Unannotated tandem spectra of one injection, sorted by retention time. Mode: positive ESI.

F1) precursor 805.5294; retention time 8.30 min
m/z,Height
89.0593,10
133.0857,23
184.0745,18
281.2483,74
282.2497,54
283.2514,9
309.2842,10
363.1797,7
365.1013,8
802.5653,7
805.5275,1000

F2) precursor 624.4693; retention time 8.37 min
m/z,Height
281.2481,217
282.2508,46
475.9949,24
477.9898,42
540.0060,104
558.0163,33
622.0289,1000

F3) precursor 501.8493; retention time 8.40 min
m/z,Height
89.0604,338
133.0880,662
144.0762,326
177.1145,495
333.1909,243
377.2154,190
498.3420,188
499.3556,1000
500.3457,194

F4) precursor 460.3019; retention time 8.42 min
m/z,Height
89.0608,72
133.0857,120
144.0759,63
177.1116,101
277.0978,29
333.1882,50
377.2149,38
437.2411,31
457.2918,106
457.3520,39
457.7968,64
460.3026,1000

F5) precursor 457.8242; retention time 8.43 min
m/z,Height
89.0610,717
133.0849,1000
177.1107,454
333.1879,233
377.2151,316
437.2393,414
455.3237,417

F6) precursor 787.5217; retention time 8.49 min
m/z,Height
89.0586,7
133.0869,11
184.0752,23
307.2656,38
308.2687,37
309.2704,11
784.4955,6
787.5219,1000

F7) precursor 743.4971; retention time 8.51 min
m/z,Height
133.0874,6
307.2660,27
308.2690,31
309.2730,15
743.4979,1000

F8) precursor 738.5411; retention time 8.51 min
m/z,Height
89.0611,28
133.0871,74
177.1143,28
307.2659,1000
308.2690,218
309.2742,23
351.2918,27
379.2847,44
738.5466,40

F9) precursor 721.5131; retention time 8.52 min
m/z,Height
89.0607,23
133.0869,60
177.1156,18
184.0736,14
289.2566,13
307.2659,642
308.2697,162
309.2766,16
365.1103,39
718.4460,18
721.5126,1000

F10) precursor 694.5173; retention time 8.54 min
m/z,Height
89.0619,30
133.0875,71
177.1139,27
307.2668,1000
308.2699,230
309.2745,29
351.2942,24
677.4908,20
694.5159,25

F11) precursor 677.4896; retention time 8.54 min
m/z,Height
89.0633,19
109.1016,16
133.0886,46
307.2665,706
308.2703,142
309.2751,16
495.4066,41
677.4877,1000

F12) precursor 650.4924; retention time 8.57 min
m/z,Height
89.0620,26
133.0880,42
177.1160,25
307.2675,1000
308.2701,214

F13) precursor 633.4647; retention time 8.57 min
m/z,Height
86.0993,17
89.0607,38
95.0856,18
109.1030,17
123.1189,20
133.0867,28
184.0762,323
185.0837,26
283.2679,28
307.2679,792
308.2713,165
309.2833,20
365.1103,21
495.4117,124
496.4077,29
631.4460,36
633.4620,1000

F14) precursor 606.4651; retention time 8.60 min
m/z,Height
133.0880,44
177.1138,20
184.0751,29
307.2679,1000
308.2708,209
309.2787,40
603.4544,20

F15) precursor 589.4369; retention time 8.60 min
m/z,Height
89.0631,42
109.1043,20
177.1171,23
283.2669,103
307.2681,389
308.2716,65
309.2847,32
365.1113,33
558.0230,35
586.0534,30
587.4189,82
587.5586,126
589.4355,1000

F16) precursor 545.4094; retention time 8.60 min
m/z,Height
95.0881,8
109.1027,10
123.1226,7
133.0891,15
147.1213,8
283.2666,36
284.2775,13
307.2676,282
308.2708,57
360.1880,7
365.1103,7
369.1841,11
545.4095,1000

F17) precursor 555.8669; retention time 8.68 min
m/z,Height
89.0609,37
133.0884,74
144.0783,63
166.0905,42
177.1153,52
178.1175,26
309.2770,60
310.2801,21
333.1889,42
365.1054,33
377.2143,38
525.2951,25
552.8503,26
553.2589,134
554.2646,43
555.8656,1000

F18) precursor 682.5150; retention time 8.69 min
m/z,Height
133.0871,90
184.0390,42
184.0739,588
185.0781,119
295.2648,1000
296.2686,162
309.2800,55
365.1053,78
379.2791,42
622.0343,43
624.3900,46
679.4432,109
680.4282,65

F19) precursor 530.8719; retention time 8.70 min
m/z,Height
85.1023,109
89.0605,621
119.0886,221
124.0795,150
133.0859,1000
144.0785,370
166.0901,187
177.1142,616
188.1040,138
221.1373,211
289.1634,195
333.1931,128
365.1069,109
377.2151,259
399.2725,107
421.2462,143
471.3345,108
525.2962,215

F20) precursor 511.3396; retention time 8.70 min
m/z,Height
89.0613,41
102.0687,12
133.0848,84
144.0773,33
177.1140,29
221.1359,22
333.1856,19
377.2159,33
413.3014,10
419.2273,10
481.2677,12
508.3237,23
509.3380,15
509.8350,16
511.3371,1000

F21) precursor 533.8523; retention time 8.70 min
m/z,Height
89.0604,38
133.0869,69
144.0742,29
177.1121,43
195.0894,43
295.2605,52
309.2782,142
333.1872,37
365.1067,70
525.2886,23
530.3372,23
533.8502,1000

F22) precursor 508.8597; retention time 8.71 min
m/z,Height
85.1029,196
89.0610,609
133.0870,1000
134.0896,156
144.0773,480
166.0913,160
177.1123,603
188.1026,117
221.1393,151
289.1601,189
331.1781,103
333.1885,147
365.1072,144
377.2217,283
421.2473,146
427.3079,116
457.3176,103
463.2511,112

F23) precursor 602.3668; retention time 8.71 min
m/z,Height
133.0845,23
307.2671,26
309.2805,142
310.2851,38
365.1079,30
599.4142,1000
600.4189,462
602.3650,176

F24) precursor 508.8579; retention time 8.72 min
m/z,Height
89.0602,946
133.0852,1000
144.0782,895
166.0898,433
177.1125,858
210.1184,304
333.1885,263
365.1053,425
377.2127,227
419.2205,211
421.2398,250
471.3333,291
507.2812,273

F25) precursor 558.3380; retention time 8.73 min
m/z,Height
309.2804,312
310.2823,65
555.3863,816
556.3897,303
558.3385,1000

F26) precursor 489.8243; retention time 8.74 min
m/z,Height
89.0618,74
133.0877,108
144.0772,81
177.1119,88
295.2616,77
309.2798,38
333.1921,31
365.1003,41
377.2137,98
419.2305,39
481.2646,39
486.8148,46
489.8232,1000

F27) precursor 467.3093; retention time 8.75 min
m/z,Height
85.1028,20
89.0622,35
90.0631,19
133.0860,114
144.0780,19
177.1105,39
251.0818,25
279.0402,21
289.1639,20
377.2162,61
464.2974,91
464.8065,24
465.3092,32
467.3097,1000

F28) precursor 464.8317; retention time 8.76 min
m/z,Height
89.0605,829
133.0875,1000
166.0935,313
177.1130,559
333.1888,476
377.2132,516
421.2417,337

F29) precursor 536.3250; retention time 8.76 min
m/z,Height
89.0612,61
133.0853,45
195.0868,126
196.0856,40
309.2786,836
310.2798,225
365.1069,180
393.2120,43
536.3254,1000

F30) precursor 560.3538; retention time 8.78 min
m/z,Height
109.1029,10
121.1009,12
133.0865,15
166.0912,12
177.1107,19
265.2535,12
307.2621,18
309.2805,288
310.2818,69
311.2863,16
365.1106,10
393.2092,20
437.2328,10
525.2918,11
557.3441,12
557.8419,12
558.3304,10
560.3538,1000

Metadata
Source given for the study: food metagenome
Acquired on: maXis
Study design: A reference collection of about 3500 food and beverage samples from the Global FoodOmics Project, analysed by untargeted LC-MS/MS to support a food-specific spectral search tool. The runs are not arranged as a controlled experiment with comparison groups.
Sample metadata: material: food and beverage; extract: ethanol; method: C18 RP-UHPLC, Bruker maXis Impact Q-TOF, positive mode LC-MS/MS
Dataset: Global Foodomics dataset 3500
Repository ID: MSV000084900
